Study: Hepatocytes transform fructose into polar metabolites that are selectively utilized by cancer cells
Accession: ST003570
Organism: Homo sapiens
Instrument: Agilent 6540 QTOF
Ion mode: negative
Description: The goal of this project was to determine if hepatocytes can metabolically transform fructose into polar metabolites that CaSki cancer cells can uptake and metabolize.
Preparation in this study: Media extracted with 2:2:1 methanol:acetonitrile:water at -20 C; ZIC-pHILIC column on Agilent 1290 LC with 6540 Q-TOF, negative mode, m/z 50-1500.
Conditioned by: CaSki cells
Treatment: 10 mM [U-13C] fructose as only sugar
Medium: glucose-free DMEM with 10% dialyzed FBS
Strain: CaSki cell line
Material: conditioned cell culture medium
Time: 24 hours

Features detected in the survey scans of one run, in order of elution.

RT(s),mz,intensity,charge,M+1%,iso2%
62,135.946,7.5e2,-,-,-
63,280.635,7.4e2,-,-,-
63,802.320,6.9e2,-,-,-
63,428.843,6.5e2,-,-,-
63,194.873,6.2e2,-,-,-
63,746.252,6.2e2,-,-,-
64,281.136,1.4e3,-,-,-
64,779.561,1.4e3,-,-,-
64,118.960,1.3e3,-,-,-
64,753.544,1.3e3,-,-,-
64,734.743,1.1e3,-,-,-
64,475.282,8.1e2,-,-,-
64,861.561,7.7e2,-,-,-
64,474.296,6.4e2,-,-,-
65,857.528,1.8e3,-,-,-
65,720.381,1.6e3,1,47,-
65,529.323,1.4e3,-,-,-
65,395.156,1.4e3,-,-,-
65,397.227,1.2e3,-,-,-
65,490.294,1.2e3,-,-,-
65,608.253,1.1e3,-,-,-
65,810.534,1.1e3,-,-,-
65,863.569,1.1e3,-,-,-
65,431.149,1.1e3,-,-,-
65,168.970,1.0e3,-,-,-
65,423.191,9.7e2,-,-,-
65,653.317,9.2e2,-,-,-
65,835.543,9.2e2,-,-,-
65,367.227,9.1e2,-,-,-
65,891.582,8.4e2,-,-,-
65,91.024,8.3e2,-,-,-
65,426.844,7.7e2,-,-,-
65,107.935,6.3e2,-,-,-
66,907.541,1.6e3,-,-,-
66,367.365,1.5e3,-,-,-
66,365.345,1.3e3,-,-,-
66,395.391,1.0e3,-,-,-
66,338.912,8.5e2,-,-,-
66,185.083,8.0e2,-,-,-
67,305.249,1.8e3,-,-,-
